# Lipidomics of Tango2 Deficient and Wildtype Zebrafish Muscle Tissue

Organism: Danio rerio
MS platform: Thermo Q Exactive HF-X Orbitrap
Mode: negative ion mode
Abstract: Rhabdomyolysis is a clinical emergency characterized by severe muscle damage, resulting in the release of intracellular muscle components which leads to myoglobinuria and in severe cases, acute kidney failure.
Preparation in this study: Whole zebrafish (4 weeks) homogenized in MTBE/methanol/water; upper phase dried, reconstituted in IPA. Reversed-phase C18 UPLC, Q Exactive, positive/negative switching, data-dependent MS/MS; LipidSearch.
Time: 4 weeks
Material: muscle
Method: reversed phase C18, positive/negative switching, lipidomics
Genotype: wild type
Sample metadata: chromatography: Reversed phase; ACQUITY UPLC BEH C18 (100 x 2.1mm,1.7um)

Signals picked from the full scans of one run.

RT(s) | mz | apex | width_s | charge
997 | 354.9996 | 1.7e5 | 11 | -
997 | 737.5837 | 1.5e5 | 10 | -
998 | 297.1530 | 2.2e5 | 26 | -
1000 | 1138.1858 | 8.9e5 | 8 | 1
1000 | 673.4833 | 2.7e5 | 36 | -
1000 | 1666.9624 | 2.3e5 | 49 | -
1000 | 397.2265 | 2.3e5 | 69 | -
1000 | 380.9972 | 1.7e5 | 31 | -
1000 | 290.9864 | 1.5e5 | 17 | -
1001 | 863.5954 | 3.9e5 | 22 | -
1001 | 1466.9771 | 2.2e5 | 18 | -
1001 | 346.9934 | 2.1e5 | 25 | -
1001 | 323.0122 | 1.9e5 | 8 | -
1002 | 325.1845 | 6.6e5 | 251 | -
1002 | 823.0752 | 2.2e5 | 22 | -
1002 | 551.8452 | 1.9e5 | 14 | -
1002 | 374.2450 | 1.7e5 | 20 | -
1002 | 382.1369 | 1.7e5 | 22 | -
1002 | 284.9965 | 1.5e5 | 13 | -
1004 | 612.0390 | 2.0e5 | 46 | -
1004 | 377.0043 | 1.4e5 | 10 | -
1005 | 745.6117 | 8.9e5 | 134 | -
1005 | 864.5231 | 3.3e5 | 15 | -
1005 | 337.2055 | 1.8e5 | 30 | -
1005 | 418.0715 | 1.4e5 | 7 | -
1006 | 857.9101 | 3.6e5 | 22 | 1
1006 | 788.5472 | 3.1e5 | 80 | -
1006 | 320.9964 | 2.7e5 | 159 | -
1006 | 206.9422 | 2.7e5 | 99 | -
1006 | 277.0087 | 1.4e5 | 7 | -
1008 | 218.9068 | 8.7e5 | 72 | -
1008 | 871.9250 | 5.1e5 | 33 | 1
1008 | 1027.8688 | 4.8e5 | 80 | -
1008 | 353.2003 | 3.9e5 | 93 | -
1008 | 228.9692 | 2.4e5 | 20 | -
1008 | 229.9372 | 1.5e5 | 15 | -
1009 | 730.6205 | 4.5e5 | 126 | -
1009 | 218.9031 | 4.1e5 | 22 | -
1011 | 913.9728 | 4.0e5 | 8 | 1
1011 | 835.5353 | 3.1e5 | 17 | -
1011 | 886.9428 | 2.8e5 | 30 | -
1011 | 267.1439 | 1.3e5 | 14 | -
1012 | 301.6889 | 4.5e5 | 4 | -
1012 | 1566.9723 | 3.2e5 | 33 | -
1012 | 254.9865 | 2.0e5 | 31 | -
1012 | 215.8684 | 1.7e5 | 11 | -
1012 | 1082.1602 | 1.7e5 | 14 | -
1013 | 1210.2442 | 2.9e5 | 7 | -
1013 | 315.0064 | 2.0e5 | 13 | -
1013 | 226.9233 | 1.7e5 | 10 | -
1013 | 248.9732 | 1.7e5 | 7 | -
1013 | 296.9965 | 1.6e5 | 11 | -
1013 | 304.9837 | 1.5e5 | 14 | -
1015 | 762.6011 | 3.2e5 | 102 | -
1015 | 736.5871 | 2.5e5 | 71 | -
1015 | 1075.0773 | 2.1e5 | 13 | -
1015 | 323.0125 | 1.8e5 | 7 | -
1015 | 837.0922 | 1.6e5 | 17 | -
1016 | 928.9920 | 3.5e5 | 20 | -
1018 | 701.5139 | 3.8e5 | 114 | -
1018 | 301.8630 | 3.2e5 | 152 | -
1018 | 813.0731 | 2.8e5 | 21 | -
1018 | 418.0715 | 2.5e5 | 13 | -
1019 | 851.1055 | 2.8e5 | 10 | -
1019 | 558.0386 | 2.0e5 | 14 | -
1019 | 449.0038 | 1.5e5 | 18 | -
1020 | 862.5870 | 8.9e5 | 33 | -
1020 | 446.1034 | 1.6e5 | 11 | -
1022 | 885.9409 | 4.7e5 | 34 | -
1022 | 385.0091 | 2.4e5 | 47 | -
1022 | 248.9957 | 1.9e5 | 10 | -
1022 | 444.1063 | 1.9e5 | 25 | -
1023 | 344.9964 | 1.9e5 | 20 | -
1023 | 301.6913 | 1.8e5 | 11 | -
1025 | 293.1799 | 8.4e5 | 143 | -
1025 | 361.0089 | 2.2e5 | 13 | -
1025 | 747.6190 | 1.8e5 | 14 | -
1026 | 862.6066 | 1.1e6 | 20 | 1
1026 | 1180.2313 | 5.4e5 | 7 | 1
1026 | 1028.8719 | 3.7e5 | 65 | -
1026 | 1017.8397 | 2.1e5 | 13 | -
1028 | 301.6752 | 4.5e5 | 20 | -
1028 | 323.0125 | 2.2e5 | 11 | -
1028 | 298.9932 | 2.0e5 | 14 | -
1028 | 382.9941 | 1.8e5 | 13 | -
1028 | 339.0066 | 1.8e5 | 20 | -
1028 | 365.0026 | 1.7e5 | 14 | -
1028 | 242.9865 | 1.7e5 | 27 | -
1029 | 554.8413 | 2.9e5 | 143 | -
1029 | 226.9711 | 2.8e5 | 35 | -
1029 | 215.8684 | 2.2e5 | 17 | -
1029 | 374.2452 | 1.9e5 | 25 | -
1030 | 1666.9655 | 3.0e5 | 37 | -
1030 | 336.9913 | 1.7e5 | 11 | -
1032 | 266.1512 | 3.7e5 | 65 | -
1032 | 927.9890 | 2.9e5 | 31 | -
1032 | 248.9217 | 2.2e5 | 15 | -
1032 | 229.9203 | 1.7e5 | 20 | -
1032 | 297.1527 | 1.6e5 | 13 | -
1033 | 729.6179 | 7.3e5 | 127 | -
1033 | 221.8887 | 1.7e5 | 13 | -
1033 | 218.9201 | 1.3e5 | 26 | -
1035 | 861.0551 | 2.5e5 | 34 | -
1035 | 204.9891 | 2.4e5 | 47 | -
1035 | 610.2061 | 2.3e5 | 45 | -
1035 | 305.0024 | 1.8e5 | 16 | -
1035 | 539.0321 | 1.7e5 | 19 | -
1036 | 273.8269 | 2.1e5 | 16 | -
1038 | 321.2105 | 2.3e5 | 29 | -
1039 | 863.5060 | 7.8e5 | 20 | -
1039 | 379.0000 | 1.5e5 | 9 | -
1040 | 864.5331 | 3.8e5 | 20 | -
1040 | 332.1130 | 2.3e5 | 38 | -
1042 | 539.7883 | 9.4e5 | 239 | 1
1042 | 396.8785 | 3.0e5 | 20 | -
1043 | 719.5893 | 2.6e5 | 70 | -
1043 | 863.5901 | 2.5e5 | 20 | -
1043 | 264.9904 | 2.5e5 | 54 | -
1045 | 207.8366 | 6.6e5 | 105 | -
1045 | 913.9727 | 4.6e5 | 30 | -
1045 | 301.6887 | 3.6e5 | 15 | -
1045 | 246.9998 | 2.1e5 | 39 | -
1045 | 397.2271 | 2.0e5 | 18 | -
1045 | 322.9933 | 1.8e5 | 13 | -
1045 | 223.8392 | 1.6e5 | 22 | -
1046 | 537.7936 | 3.4e5 | 25 | -
1046 | 418.0715 | 2.3e5 | 35 | -
1046 | 473.2830 | 2.2e5 | 7 | -
1046 | 337.2055 | 1.7e5 | 35 | -
1048 | 553.8407 | 7.1e5 | 163 | -
1048 | 204.9402 | 5.8e5 | 44 | -
1048 | 1075.0773 | 3.1e5 | 43 | -
1048 | 444.1071 | 2.0e5 | 16 | -
1048 | 324.9902 | 1.7e5 | 40 | -
1049 | 299.8664 | 6.9e5 | 158 | -
1049 | 493.1119 | 1.5e5 | 13 | -
1051 | 225.7983 | 5.8e5 | 40 | -
1051 | 420.9903 | 2.6e5 | 46 | -
1051 | 209.8336 | 2.4e5 | 84 | -
1051 | 219.8915 | 1.7e5 | 28 | -
1051 | 201.8346 | 1.6e5 | 13 | -
1052 | 263.8893 | 4.9e5 | 79 | -
1052 | 203.9408 | 2.7e5 | 61 | -
1052 | 261.7752 | 2.7e5 | 82 | -
1052 | 263.7722 | 2.6e5 | 49 | -
1052 | 465.7870 | 2.1e5 | 47 | -
1053 | 297.8694 | 7.3e5 | 213 | -
1053 | 205.8395 | 7.1e5 | 45 | -
1053 | 492.1097 | 6.5e5 | 32 | -
1053 | 494.1063 | 5.7e5 | 66 | 1
1053 | 202.9394 | 3.8e5 | 50 | -
1053 | 341.0030 | 3.0e5 | 53 | -
1053 | 305.0029 | 2.6e5 | 12 | -
1053 | 323.8113 | 2.4e5 | 12 | -
1055 | 248.9955 | 2.0e5 | 26 | -
1056 | 412.8524 | 3.5e5 | 45 | -
1056 | 228.9691 | 2.7e5 | 31 | -
1058 | 862.6330 | 9.0e5 | 42 | -
1059 | 545.1732 | 3.1e5 | 21 | -
1059 | 324.9903 | 1.7e5 | 13 | -
1061 | 266.9862 | 2.1e5 | 12 | -
1062 | 836.5458 | 4.0e5 | 52 | -
1062 | 471.0244 | 3.1e5 | 42 | -
1062 | 673.4841 | 2.8e5 | 62 | -
1062 | 680.0288 | 2.2e5 | 18 | -
1062 | 423.0061 | 1.8e5 | 13 | -
1064 | 834.5311 | 6.2e5 | 58 | 1
1065 | 218.9073 | 9.3e5 | 23 | -
1065 | 864.5400 | 3.5e5 | 22 | -
1065 | 385.0093 | 1.6e5 | 10 | -
1067 | 249.9780 | 3.5e5 | 82 | -
1067 | 665.2166 | 3.0e5 | 19 | -
1067 | 440.9964 | 2.0e5 | 22 | -
1068 | 788.5467 | 3.7e5 | 31 | -
1070 | 863.6084 | 4.5e5 | 25 | -
1070 | 299.9189 | 3.7e5 | 54 | -
1070 | 390.8705 | 3.3e5 | 125 | -
1071 | 867.0849 | 2.6e5 | 15 | -
1071 | 358.9939 | 1.4e5 | 12 | -
1073 | 481.0088 | 2.8e5 | 144 | -
1073 | 232.9316 | 2.4e5 | 28 | -
1073 | 878.0802 | 1.8e5 | 15 | -
1073 | 420.9901 | 1.8e5 | 10 | -
1073 | 218.8988 | 1.6e5 | 9 | -
1074 | 434.0260 | 3.1e5 | 163 | -
1074 | 229.9203 | 2.4e5 | 17 | -
1074 | 344.9963 | 2.2e5 | 41 | -
1076 | 261.8926 | 6.8e5 | 174 | -
1076 | 228.9691 | 2.4e5 | 37 | -
1076 | 203.8316 | 1.9e5 | 6 | -
1077 | 796.0854 | 3.3e5 | 56 | -
1077 | 263.7722 | 2.6e5 | 7 | -
1077 | 861.0546 | 2.6e5 | 26 | -
1079 | 201.8017 | 4.7e5 | 17 | -
1079 | 862.5270 | 2.5e5 | 23 | -
1080 | 862.5882 | 8.4e5 | 19 | -
1080 | 220.8449 | 2.0e5 | 29 | -
1081 | 201.8346 | 2.5e5 | 45 | -
1081 | 861.5970 | 2.4e5 | 13 | -
1081 | 1566.9695 | 2.3e5 | 17 | -
1083 | 215.8683 | 3.9e5 | 29 | -
1084 | 301.6884 | 3.4e5 | 31 | -
1086 | 218.9224 | 1.6e5 | 9 | -
1087 | 232.9316 | 2.8e5 | 13 | -
1089 | 218.9042 | 6.1e5 | 30 | -
1089 | 878.5961 | 2.3e5 | 14 | -
1090 | 767.5454 | 2.1e5 | 10 | -
1090 | 226.9711 | 2.1e5 | 25 | -
1090 | 216.9887 | 1.8e5 | 11 | -
1091 | 742.5402 | 3.6e5 | 30 | 1
1091 | 680.0278 | 2.1e5 | 11 | -
1091 | 353.2002 | 1.8e5 | 34 | -
1091 | 228.9893 | 1.5e5 | 20 | -
1093 | 862.6095 | 1.1e6 | 16 | 1
1093 | 740.5225 | 1.8e5 | 13 | -
1094 | 790.5420 | 8.3e5 | 23 | -
1094 | 744.5577 | 7.0e5 | 24 | 1
1094 | 802.5637 | 6.8e5 | 21 | 1
1094 | 850.5647 | 5.9e5 | 27 | 1
1094 | 778.5621 | 4.3e5 | 16 | 1
1094 | 766.5418 | 4.2e5 | 24 | -
1094 | 828.5767 | 4.0e5 | 21 | -
1094 | 762.5090 | 4.0e5 | 27 | -
1094 | 826.5611 | 3.7e5 | 30 | -
1094 | 830.5937 | 3.3e5 | 30 | -
1094 | 824.5466 | 3.3e5 | 20 | -
1094 | 768.5561 | 2.9e5 | 18 | -
1094 | 770.5726 | 2.4e5 | 18 | -
1094 | 718.5394 | 2.3e5 | 7 | -
1094 | 320.9959 | 2.1e5 | 11 | -
1094 | 491.0486 | 1.9e5 | 26 | -
1096 | 804.5784 | 1.5e6 | 21 | 1
1096 | 764.5241 | 3.8e5 | 25 | -
1096 | 832.6090 | 3.4e5 | 18 | -
1096 | 204.9400 | 1.6e5 | 7 | -
1097 | 301.6719 | 2.5e5 | 23 | -
1097 | 862.5132 | 2.0e5 | 13 | -
1099 | 405.0151 | 1.9e5 | 14 | -
1099 | 471.0417 | 1.3e5 | 8 | -
1100 | 332.9971 | 1.7e5 | 11 | -
1101 | 863.5582 | 5.6e5 | 14 | -
1101 | 864.5122 | 2.5e5 | 11 | -
1101 | 415.0171 | 2.0e5 | 13 | -
1101 | 266.1513 | 1.9e5 | 26 | -
1103 | 791.5454 | 4.3e5 | 30 | -
1103 | 861.6093 | 2.9e5 | 14 | -
1104 | 861.0544 | 2.3e5 | 11 | -
1106 | 420.9903 | 1.9e5 | 30 | -
1106 | 382.1370 | 1.9e5 | 10 | -
1107 | 248.9957 | 2.1e5 | 19 | -
1110 | 878.0802 | 2.3e5 | 17 | -
1113 | 861.5982 | 2.7e5 | 16 | -
1113 | 1075.0772 | 2.7e5 | 44 | -
1114 | 863.5932 | 3.9e5 | 21 | -
1114 | 319.8170 | 2.9e5 | 23 | -
1114 | 301.6897 | 2.4e5 | 23 | -
1114 | 200.8588 | 2.1e5 | 9 | -
1114 | 385.0091 | 2.0e5 | 33 | -
1114 | 320.9964 | 1.9e5 | 10 | -
1114 | 612.0395 | 1.7e5 | 15 | -
1116 | 228.9690 | 2.1e5 | 16 | -
1116 | 203.8316 | 1.7e5 | 27 | -
1117 | 218.9091 | 5.8e5 | 13 | -
1117 | 809.0994 | 2.4e5 | 15 | -
1117 | 491.0488 | 2.1e5 | 31 | -
1119 | 851.1055 | 2.1e5 | 15 | -
1120 | 680.0283 | 2.0e5 | 12 | -
1122 | 861.0546 | 3.0e5 | 22 | -
1126 | 599.0489 | 2.7e5 | 45 | -
1126 | 867.0838 | 1.9e5 | 21 | -
1126 | 540.0373 | 1.9e5 | 22 | -
1126 | 374.2448 | 1.7e5 | 16 | -
1126 | 266.9864 | 1.4e5 | 9 | -
1131 | 344.9961 | 1.8e5 | 19 | -
1132 | 226.9710 | 2.5e5 | 40 | -
1132 | 200.8587 | 2.2e5 | 12 | -
1135 | 218.9082 | 5.7e5 | 53 | -
1137 | 861.6227 | 2.9e5 | 21 | -
1138 | 218.9021 | 2.2e5 | 12 | -
1138 | 341.0027 | 1.6e5 | 7 | -
1138 | 320.9962 | 1.3e5 | 10 | -
1139 | 257.0021 | 1.2e5 | 21 | -
1141 | 301.6751 | 4.0e5 | 12 | -
1142 | 851.1057 | 1.5e5 | 10 | -
1144 | 1075.0772 | 3.2e5 | 32 | -
1144 | 319.8172 | 2.2e5 | 40 | -
1150 | 227.7953 | 1.9e5 | 29 | -
1151 | 266.1514 | 1.9e5 | 28 | -
1153 | 225.8972 | 1.5e5 | 12 | -
1154 | 321.8141 | 2.3e5 | 22 | -
1154 | 558.0392 | 1.7e5 | 7 | -
1156 | 304.9140 | 1.7e5 | 28 | -
1157 | 561.0506 | 1.7e5 | 19 | -
1159 | 837.0908 | 2.7e5 | 12 | -
1159 | 680.0288 | 2.4e5 | 40 | -
1160 | 315.8333 | 1.9e5 | 10 | -
1163 | 862.6142 | 1.2e6 | 13 | -
1164 | 491.0483 | 2.1e5 | 25 | -
1167 | 864.5489 | 3.0e5 | 13 | -
1169 | 493.2296 | 2.1e5 | 15 | -
1169 | 385.0087 | 1.8e5 | 20 | -
1170 | 864.5149 | 3.0e5 | 19 | -
1170 | 301.6730 | 2.4e5 | 9 | -
1170 | 341.0029 | 2.0e5 | 18 | -
1170 | 321.8137 | 2.0e5 | 9 | -
1172 | 319.7708 | 1.5e5 | 13 | -
1173 | 599.0494 | 1.8e5 | 16 | -
1173 | 365.0023 | 1.5e5 | 19 | -
1176 | 862.5255 | 3.1e5 | 17 | -
1178 | 320.9963 | 2.2e5 | 9 | -
1178 | 1075.0747 | 2.1e5 | 10 | -
1178 | 535.7941 | 1.8e5 | 17 | -
1178 | 600.0541 | 1.7e5 | 10 | -
1179 | 813.0721 | 2.4e5 | 29 | -
1179 | 210.9494 | 2.2e5 | 54 | -
1180 | 863.5034 | 7.3e5 | 9 | -
1182 | 226.9710 | 2.0e5 | 25 | -
1185 | 863.5555 | 6.5e5 | 10 | -
1186 | 862.6084 | 1.1e6 | 9 | 1
1186 | 862.5114 | 1.8e5 | 9 | -
1192 | 539.7878 | 2.1e5 | 19 | -
